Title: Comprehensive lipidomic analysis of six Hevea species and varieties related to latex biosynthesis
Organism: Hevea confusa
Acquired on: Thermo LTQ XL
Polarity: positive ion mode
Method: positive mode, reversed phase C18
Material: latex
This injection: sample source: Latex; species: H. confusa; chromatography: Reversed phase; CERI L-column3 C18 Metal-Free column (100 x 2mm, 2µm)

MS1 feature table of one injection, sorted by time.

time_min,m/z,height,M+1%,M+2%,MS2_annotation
24.56,1205.9,1.7e4,78,-,
24.62,750.6,6.2e4,-,-,
24.62,1231.9,4.1e4,74,-,
24.62,768.7,3.0e4,62,-,
24.62,749.6,1.7e4,-,-,
24.62,789.6,1.5e4,-,-,
24.62,427.2,1.1e4,-,-,
24.62,746.5,8.5e3,-,-,
24.69,718.6,4.7e5,56,14,
24.69,690.6,4.1e5,51,14,
24.69,673.6,2.0e5,52,11,
24.69,413.3,1.6e5,24,-,
24.69,695.5,9.8e4,53,-,
24.69,453.3,7.0e4,29,-,
24.69,711.5,6.5e4,49,-,
24.69,1226.9,4.6e4,74,-,
24.69,481.4,4.1e4,-,-,
24.69,704.6,3.0e4,43,-,
24.69,205.2,2.8e4,-,-,
24.69,467.4,2.7e4,-,-,
24.69,591.5,2.4e4,-,-,
24.69,263.2,1.9e4,-,-,
24.69,549.4,1.9e4,-,-,
24.69,838.7,1.7e4,-,-,
24.69,537.4,1.6e4,-,-,
24.69,617.5,1.5e4,-,-,
24.69,219.1,1.2e4,-,-,
24.69,866.7,1.1e4,-,-,
24.69,205.1,1.0e4,-,-,
24.69,203.1,9.3e3,-,-,
24.83,1008.8,1.6e4,-,-,
24.89,810.7,1.6e4,55,-,
24.89,1036.8,1.5e4,58,-,
24.96,1111.3,2.5e4,83,-,
24.96,782.7,1.1e4,-,-,
25.03,1129.3,3.2e5,106,-,
25.03,886.8,4.5e4,59,-,
25.03,914.8,3.2e4,60,-,
25.03,732.6,1.6e4,-,-,
25.03,1052.8,1.1e4,63,-,
25.03,1157.3,9.9e3,-,-,
25.03,716.2,9.6e3,-,-,
25.03,221.1,8.2e3,-,-,
25.10,1078.8,2.4e4,65,-,
25.10,883.3,1.5e4,-,-,
25.17,933.7,3.5e4,59,-,
25.17,678.6,1.2e4,-,-,
25.30,1228.9,3.6e4,95,-,
25.30,1233.9,3.5e4,82,-,
25.30,1007.8,1.6e4,-,-,
25.37,1009.8,5.4e5,38,9,
25.37,980.8,3.8e5,68,25,
25.37,965.7,3.2e5,26,5,
25.37,985.7,2.3e5,68,21,
25.37,1001.7,1.8e5,69,25,
25.37,655.5,4.5e4,34,-,
25.37,291.2,4.3e4,21,-,
25.37,994.8,3.4e4,74,-,
25.37,1066.8,2.6e4,-,-,
25.37,893.7,1.9e4,-,-,
25.37,888.8,1.7e4,-,-,
25.43,692.6,3.6e5,51,-,C46H78NO3+
25.43,666.6,3.0e5,46,12,C44H76NO3+
25.43,694.6,3.0e5,52,14,
25.43,649.6,1.8e5,46,11,
25.43,675.6,1.7e5,46,9,
25.43,389.3,1.3e5,-,-,
25.43,415.3,1.0e5,31,-,
25.43,429.3,6.8e4,28,-,
25.43,671.5,6.6e4,42,-,
25.43,697.6,5.9e4,52,-,
25.43,205.2,4.7e4,13,-,
25.43,457.4,4.6e4,-,-,
25.43,483.4,4.5e4,26,-,
25.43,443.4,4.2e4,26,-,
25.43,713.5,4.1e4,51,-,
25.43,687.5,3.8e4,44,-,
25.43,469.4,3.4e4,-,-,
25.43,593.5,3.2e4,-,-,
25.43,456.4,2.3e4,-,-,
25.43,205.1,2.3e4,-,-,
25.43,237.2,2.0e4,-,-,
25.43,680.6,1.9e4,-,-,
25.43,525.4,1.8e4,-,-,
25.43,411.3,1.8e4,-,-,
25.43,219.1,1.8e4,-,-,
25.43,511.4,1.6e4,-,-,
25.43,263.2,1.5e4,-,-,
25.50,720.6,3.7e5,56,14,
25.50,706.6,2.2e4,59,-,
25.50,551.4,1.4e4,-,-,
25.50,579.5,1.1e4,-,-,
25.56,1203.3,4.0e5,104,-,
25.56,977.7,1.4e5,64,22,
25.56,1022.8,5.0e4,56,24,
25.56,905.7,2.6e4,65,-,
25.56,999.7,1.7e4,-,-,
25.56,1209.3,1.6e4,-,-,
25.56,1185.3,1.6e4,-,-,
25.56,883.7,1.3e4,-,-,
25.56,503.1,1.1e4,-,-,
25.63,950.8,2.2e4,-,-,
25.70,468.8,1.7e4,-,-,
25.76,935.7,3.1e5,62,19,
25.76,952.8,7.6e4,73,25,
25.76,982.8,4.4e4,33,-,
25.76,957.7,4.3e4,84,-,
25.76,973.7,3.3e4,71,-,
25.76,838.7,2.1e4,-,-,
25.76,991.8,1.9e4,55,-,
25.76,810.7,1.7e4,58,-,
25.76,1080.9,1.1e4,-,-,
25.83,403.3,1.3e4,-,-,
25.90,1231.0,1.9e4,-,-,
25.90,371.1,1.1e4,-,-,
25.90,595.2,8.4e3,-,-,
25.97,766.7,8.2e4,70,19,
26.03,1276.4,3.3e5,127,-,
26.03,1279.4,3.2e5,66,-,
26.03,766.6,1.1e5,54,15,
26.03,680.6,7.2e4,42,-,
26.03,922.8,4.8e4,63,-,
26.03,895.8,4.5e4,37,-,
26.03,749.6,4.4e4,51,-,
26.03,771.6,1.9e4,-,-,
26.03,1260.3,1.6e4,-,-,
26.03,1305.4,1.5e4,92,-,
26.03,1064.9,1.1e4,-,-,
26.03,1259.5,1.0e4,-,-,
26.10,663.6,3.2e4,50,-,
26.10,881.7,1.3e4,-,-,
26.10,627.5,1.0e4,-,-,
26.17,683.6,2.5e5,-,-,
26.17,907.7,2.2e5,61,22,
26.17,952.8,1.6e5,64,-,
26.17,694.6,1.2e5,-,-,
26.17,929.7,3.1e4,59,-,
26.17,945.7,2.5e4,-,-,
26.17,663.5,2.3e4,-,-,
26.17,920.8,9.1e3,-,-,
26.24,695.6,8.5e5,38,7,
26.24,1004.3,1.4e4,-,-,
26.24,686.6,1.2e4,-,-,
26.30,694.6,2.6e6,51,12,C46H80NO3+
26.30,683.6,1.3e6,45,10,
26.30,723.6,8.7e5,27,-,
26.30,417.3,6.5e5,27,4,
26.30,700.6,5.1e5,45,8,
26.30,413.3,5.0e5,26,5,
26.30,678.6,4.9e5,28,-,
26.30,728.7,4.2e5,47,9,
26.30,457.4,3.8e5,30,-,
26.30,699.6,3.0e5,48,11,
26.30,485.4,2.8e5,32,7,
26.30,471.4,2.5e5,33,5,
26.30,715.5,1.9e5,52,-,
26.30,265.3,1.6e5,16,-,
26.30,705.6,1.5e5,59,11,
26.30,205.2,1.3e5,13,-,
26.30,708.6,1.2e5,-,-,
26.30,595.5,1.2e5,41,-,
26.30,553.5,9.6e4,35,-,
26.30,911.7,7.2e4,62,17,
26.30,621.5,6.9e4,-,-,
26.30,721.6,6.1e4,35,-,
26.30,247.2,6.1e4,-,-,
26.30,431.3,5.9e4,25,-,
26.30,205.1,5.5e4,-,-,
26.30,750.6,5.4e4,71,27,
26.30,541.5,5.2e4,43,-,
26.30,411.3,5.1e4,-,-,
26.30,219.1,4.9e4,-,-,
26.30,539.4,4.6e4,32,-,
26.30,513.4,4.3e4,45,-,
26.30,393.3,3.4e4,-,-,
26.30,499.4,3.3e4,-,-,
26.30,581.5,3.2e4,-,-,
26.30,443.4,3.2e4,-,-,
26.30,593.5,2.8e4,-,-,
26.30,567.5,2.7e4,-,-,
26.30,720.6,2.7e4,-,-,
26.30,257.2,2.7e4,-,-,
26.30,780.7,2.5e4,-,-,
26.30,527.4,2.4e4,-,-,
26.30,1382.2,2.2e4,-,-,
26.30,285.3,2.1e4,-,-,
26.30,273.2,2.0e4,-,-,
26.30,710.6,1.7e4,-,-,
26.30,609.5,1.6e4,-,-,
26.30,327.3,1.3e4,-,-,
26.30,291.2,1.1e4,-,-,
26.30,757.6,1.0e4,-,-,
26.30,221.1,9.2e3,-,-,
26.36,937.7,2.6e5,66,21,
26.36,982.8,1.0e5,61,25,
26.36,203.1,5.6e4,-,-,
26.36,955.8,4.5e4,70,-,
26.36,607.5,3.3e4,-,-,
26.36,959.7,3.3e4,65,-,
26.36,714.6,2.3e4,-,-,
26.36,975.7,1.9e4,-,-,
26.36,1129.9,1.7e4,-,-,
26.36,1106.7,1.1e4,-,-,
26.49,1351.4,4.3e5,106,-,
26.49,1350.4,3.1e5,-,-,
26.49,870.8,4.0e4,54,-,
26.49,1340.4,1.6e4,-,-,
26.49,1379.4,1.2e4,-,-,
26.55,924.8,2.6e5,56,-,
26.55,898.8,8.5e4,26,-,
26.55,599.5,6.9e4,36,-,
26.55,901.7,4.8e4,62,-,
26.55,917.7,3.4e4,-,-,
26.55,880.7,1.5e4,-,-,
26.55,1066.9,1.4e4,-,-,
26.55,867.7,8.9e3,-,-,
26.62,736.7,1.2e5,48,13,
26.62,431.4,8.6e4,29,-,
26.62,709.6,6.3e4,21,-,
26.62,691.6,4.3e4,49,-,
26.62,838.7,3.0e4,78,-,
26.69,909.8,3.0e5,63,23,C58H101O7+
26.69,954.8,2.1e5,63,-,
26.69,926.8,1.1e5,-,-,
26.69,883.7,6.0e4,57,-,
26.69,931.7,3.6e4,-,-,
26.69,948.7,1.7e4,-,-,
26.69,768.7,9.7e3,-,-,
26.82,1424.4,2.8e5,134,-,
26.82,922.8,1.6e4,-,-,
26.82,1539.5,1.1e4,-,-,
26.82,1455.4,9.4e3,-,-,
26.82,950.8,9.2e3,-,-,
26.89,1416.4,2.1e4,-,-,
26.89,846.8,1.8e4,49,-,
26.89,820.7,1.2e4,-,-,
26.96,939.8,1.5e5,63,21,
26.96,984.8,7.7e4,68,-,
26.96,575.5,2.6e4,39,-,
26.96,977.7,1.4e4,-,-,
27.02,750.7,7.6e5,53,14,
27.02,898.8,4.5e5,62,29,TG 54:5; C57H100O6 [M+NH4]+
27.02,705.6,3.4e5,57,15,
27.02,926.8,2.4e5,69,-,
27.02,872.8,1.9e5,62,20,
27.02,445.4,1.7e5,27,-,
27.02,485.4,1.0e5,29,-,
27.02,513.4,8.5e4,45,-,
27.02,499.4,7.7e4,31,-,
27.02,727.6,6.6e4,-,-,
27.02,293.3,4.9e4,29,-,
27.02,743.6,4.7e4,-,-,
27.02,601.5,4.5e4,41,-,
27.02,903.7,4.5e4,-,-,
27.02,599.5,3.9e4,43,-,
27.02,205.2,3.5e4,-,-,
27.02,623.5,3.2e4,-,-,
27.02,778.7,3.0e4,-,-,
27.02,881.8,2.5e4,70,-,
27.02,877.7,2.2e4,-,-,
27.02,1022.9,2.1e4,67,-,
27.02,459.4,2.0e4,-,-,
27.02,205.1,1.6e4,-,-,
27.02,219.1,1.5e4,-,-,
27.02,569.5,1.4e4,-,-,
27.02,782.7,1.4e4,-,-,
27.02,731.6,1.3e4,-,-,
27.09,722.6,8.9e5,31,17,C48H84NO3+
27.09,919.7,3.0e4,53,22,
27.09,581.5,2.2e4,-,-,
27.09,1034.9,1.1e4,-,-,
27.16,1498.4,3.0e5,134,-,
27.16,885.8,5.7e4,53,-,
27.16,1488.5,2.3e4,107,-,
27.16,931.8,2.0e4,-,-,
27.16,808.7,1.1e4,-,-,
27.23,911.8,1.5e5,67,21,
27.23,956.8,9.4e4,71,22,
27.23,866.7,6.4e4,72,-,
27.23,895.8,2.4e4,-,-,
27.23,1366.4,1.6e4,61,-,
27.23,933.7,1.2e4,-,-,
27.23,949.7,9.5e3,-,-,
27.23,1364.4,8.3e3,-,-,
27.29,796.7,3.2e4,43,-,
27.29,764.7,2.5e4,56,-,
27.29,1051.0,1.1e4,-,-,
27.29,523.5,1.0e4,-,-,
27.29,721.6,8.3e3,-,-,
27.36,950.8,3.2e4,75,-,
27.36,822.8,2.2e4,46,-,
27.36,978.8,2.0e4,86,-,
27.43,1572.4,1.9e5,147,-,
27.43,874.8,1.4e5,59,-,
27.43,848.8,3.2e4,48,-,
27.43,1565.5,2.1e4,71,-,
27.43,1563.5,2.0e4,-,-,
27.43,1562.5,1.3e4,-,-,
27.43,879.8,1.0e4,68,-,
27.50,901.8,2.8e5,46,17,
27.50,928.8,2.7e5,64,21,
27.50,603.5,4.3e4,28,-,
27.50,905.8,4.3e4,50,-,
27.50,810.8,2.6e4,61,-,
27.50,397.4,2.6e4,-,-,
27.50,685.6,2.0e4,-,-,
27.50,1439.4,1.8e4,104,-,
27.50,599.5,1.7e4,-,-,
27.50,1093.0,1.3e4,-,-,
27.56,537.5,8.9e3,-,-,
27.63,913.8,8.4e4,60,23,
27.63,778.7,4.8e4,55,-,
27.63,958.8,4.5e4,62,25,
27.63,836.8,1.5e4,68,-,
27.63,862.8,9.3e3,61,-,
27.63,431.3,8.2e3,-,-,
27.70,1513.5,2.0e4,109,-,
27.70,1258.6,1.2e4,-,-,
27.70,864.8,8.3e3,56,-,
27.76,894.8,1.5e5,69,21,
27.76,922.8,7.2e4,71,29,
27.76,824.8,4.7e4,59,-,
27.76,791.2,3.4e4,-,-,
27.76,551.5,1.4e4,47,-,
27.76,468.8,9.7e3,-,-,
27.76,730.7,8.9e3,-,-,
27.83,876.8,8.2e4,56,-,TG 52:2; C55H102O6 [M+NH4]+
27.83,850.8,4.1e4,73,-,
27.83,978.9,2.4e4,84,-,
27.83,1587.5,2.2e4,130,-,
27.83,577.5,1.4e4,43,-,
27.83,916.8,9.1e3,-,-,
27.90,902.8,2.2e5,59,27,TG 54:3; C57H104O6 [M+NH4]+
27.90,930.8,1.1e5,59,21,C59H108O6 [M+NH4]+
27.90,1159.0,2.0e4,86,-,
27.90,605.5,1.3e4,-,-,
27.90,1259.6,1.2e4,-,-,
27.96,838.8,1.9e4,73,-,
27.96,1129.9,1.0e4,-,-,
27.96,1493.2,9.7e3,-,-,
28.03,1161.0,2.7e4,-,-,
28.17,1006.9,6.0e4,88,27,
28.17,922.8,5.8e4,58,21,
28.17,1034.9,4.0e4,71,21,
28.17,907.8,1.6e4,-,-,
28.23,683.6,1.3e5,-,-,
28.23,904.8,6.2e4,72,-,TG 54:2; C57H106O6 [M+NH4]+
28.23,878.8,5.4e4,62,-,TG 52:1; C55H104O6 [M+NH4]+
28.23,1003.3,4.1e4,-,-,
28.23,852.8,3.2e4,52,17,
28.23,932.9,2.4e4,79,30,
28.23,1011.5,1.5e4,-,-,
28.30,497.2,1.5e4,-,-,
28.30,1005.3,1.0e4,-,-,
28.37,1227.1,3.8e4,84,-,
28.37,1256.1,9.6e3,-,-,
28.37,866.8,8.5e3,-,-,
28.44,1229.1,5.8e4,103,-,
28.50,950.8,9.4e4,78,23,
28.57,907.8,2.1e4,-,-,
28.57,880.8,1.8e4,79,-,
28.57,697.2,1.5e4,-,-,
28.64,935.9,8.6e3,-,-,
28.70,1010.5,1.8e4,-,-,
28.70,445.1,9.6e3,-,-,
28.70,281.1,9.3e3,-,-,
28.70,369.1,9.0e3,-,-,
28.77,1295.1,4.6e4,104,-,
28.77,371.1,1.5e4,28,-,
28.84,978.9,7.5e4,79,-,
28.84,1297.2,7.5e4,93,-,
28.84,883.3,3.3e4,-,-,
28.84,1004.3,3.1e4,-,-,
28.84,1325.2,1.9e4,-,-,
28.84,908.9,1.6e4,56,-,
28.84,1397.9,1.1e4,-,-,
28.84,595.2,1.1e4,-,-,
28.84,429.1,9.4e3,-,-,
28.90,1203.3,2.0e4,-,-,
28.90,927.2,1.8e4,-,-,
28.97,1240.8,3.2e4,87,-,
28.97,1472.4,1.5e4,-,-,
28.97,1470.9,1.1e4,101,-,
28.97,1309.9,1.0e4,-,-,
28.97,223.1,9.3e3,-,-,
28.97,922.9,9.1e3,73,-,
29.04,1278.9,4.5e4,47,-,
29.04,1240.3,2.9e4,99,-,
29.04,1276.9,2.4e4,-,-,
29.04,1544.9,1.4e4,-,-,
29.04,1346.4,1.3e4,-,-,
29.04,1508.9,1.3e4,-,-,
29.04,1309.4,1.1e4,-,-,
29.04,281.1,9.9e3,-,-,
29.04,1510.4,8.9e3,-,-,
29.04,221.1,8.4e3,-,-,
29.11,1278.4,4.6e4,64,-,
29.11,1363.2,3.7e4,102,-,
29.11,1277.9,3.4e4,-,-,
29.11,1277.4,3.3e4,-,-,
